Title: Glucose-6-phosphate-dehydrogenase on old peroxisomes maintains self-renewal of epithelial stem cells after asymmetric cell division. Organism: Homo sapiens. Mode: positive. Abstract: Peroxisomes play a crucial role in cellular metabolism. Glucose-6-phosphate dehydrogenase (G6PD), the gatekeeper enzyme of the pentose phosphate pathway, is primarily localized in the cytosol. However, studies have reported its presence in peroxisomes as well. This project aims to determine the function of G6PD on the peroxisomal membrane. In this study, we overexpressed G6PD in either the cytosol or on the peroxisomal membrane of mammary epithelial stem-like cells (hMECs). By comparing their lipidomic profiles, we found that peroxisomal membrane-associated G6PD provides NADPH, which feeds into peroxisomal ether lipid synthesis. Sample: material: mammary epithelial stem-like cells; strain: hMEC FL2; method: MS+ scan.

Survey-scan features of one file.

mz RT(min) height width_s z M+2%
402.200 0.24 1.4e3 10 - -
403.100 0.30 8.3e2 18 - -
413.200 0.37 1.2e3 20 - -
437.200 0.71 3.4e4 14 - -
569.100 0.71 8.5e3 14 - -
413.200 1.02 2.2e3 26 - -
432.200 1.12 7.6e3 18 - -
457.200 1.36 1.6e4 10 - -
413.200 1.70 2.0e3 33 - -
432.100 2.00 1.7e3 20 - -
406.100 2.07 2.0e3 18 - -
403.200 2.17 2.7e3 12 - -
552.400 2.75 8.8e3 16 - -
553.200 2.78 2.4e3 16 - -
529.400 2.92 4.6e5 26 1 -
532.400 2.92 5.9e3 24 - -
530.400 3.59 2.3e4 12 - -
404.200 3.80 1.6e3 16 - -
422.200 3.93 1.2e3 14 - -
430.400 3.97 3.2e3 22 - -
402.100 4.10 1.6e3 16 - -
409.200 4.10 1.5e3 18 - -
487.200 4.51 2.1e3 12 - -
530.400 4.88 2.9e3 24 - -
403.200 4.92 3.3e3 20 - -
404.200 5.32 1.6e3 18 - -
408.200 5.39 1.4e4 14 1 -
445.400 5.39 8.4e3 14 - -
413.200 5.46 3.1e3 12 - -
568.400 5.53 2.4e3 10 - -
430.400 5.83 2.4e3 8 - -
402.100 5.93 1.9e3 12 - -
414.200 5.93 1.7e3 18 - -
409.200 6.14 1.9e3 16 - -
538.400 6.20 2.3e3 12 - -
449.200 6.27 3.0e3 10 - -
628.200 6.41 7.2e3 10 - -
429.100 6.47 4.5e3 18 - -
413.200 6.88 5.7e3 22 - -
450.400 6.92 2.6e3 14 - -
529.400 7.19 1.8e3 16 - -
540.100 7.22 4.7e3 12 - -
450.200 7.22 1.5e3 14 - -
409.200 7.76 2.5e3 41 - -
450.200 7.90 1.7e3 14 - -
409.100 8.44 1.1e3 16 - -
613.100 8.61 3.3e3 10 - -
413.200 8.92 2.5e3 28 - -
553.400 9.09 2.2e3 24 - -
678.400 9.56 7.5e3 18 - -
705.400 9.73 1.5e4 18 - -
716.400 11.32 8.5e4 14 - -
536.100 11.36 2.8e4 18 - -
610.100 12.78 9.2e4 18 - -
681.400 12.88 5.8e4 14 - -
647.400 16.54 3.9e4 20 - -
648.400 16.61 3.1e4 14 1 -
832.200 16.88 1.6e4 12 1 -
813.700 17.02 1.1e4 18 - -
815.700 17.05 4.3e4 16 - -
842.700 17.22 4.6e3 22 - -
680.400 17.83 2.6e3 20 - -
906.200 18.20 5.9e3 12 1 86
402.100 18.82 1.9e3 14 - -
680.400 18.88 1.9e3 10 - -
427.200 18.95 1.5e3 24 - -
652.700 19.25 2.1e3 12 - -
872.700 19.29 1.6e3 16 - -
409.200 19.46 2.1e3 12 - -
982.200 19.49 5.9e3 10 - -
680.400 19.70 2.7e3 18 - -
413.200 20.07 3.4e3 35 - -
427.200 20.07 1.7e3 24 - -
681.400 20.27 3.3e3 12 - -
419.200 20.27 1.1e3 14 - -
880.700 20.51 3.4e4 10 - -
882.700 20.51 1.2e4 6 - -
766.700 20.58 3.2e3 10 - -
870.700 20.82 2.3e3 14 - -
768.700 21.09 5.9e3 10 - -
820.700 21.12 3.2e4 14 1 -
846.700 21.15 3.6e4 10 1 13
852.700 21.15 3.8e3 8 - -
830.700 21.43 8.4e5 12 - -
831.800 21.43 2.5e5 10 - -
834.700 21.43 3.9e4 20 - -
829.800 21.46 1.3e6 14 - -
822.700 21.46 6.9e4 8 - -
850.700 21.46 4.1e4 12 - -
828.700 21.49 8.3e4 10 - -
871.800 21.49 5.5e4 12 - -
874.700 21.53 1.1e5 12 - -
876.700 21.73 3.0e5 14 - -
824.700 21.73 4.8e4 8 - -
852.700 21.73 4.7e4 8 - -
850.800 21.76 3.0e5 16 - -
902.800 21.76 2.6e5 12 1 -
852.800 21.93 1.2e5 12 - -
904.800 21.97 3.8e5 10 - -
879.800 21.97 2.4e5 8 - -
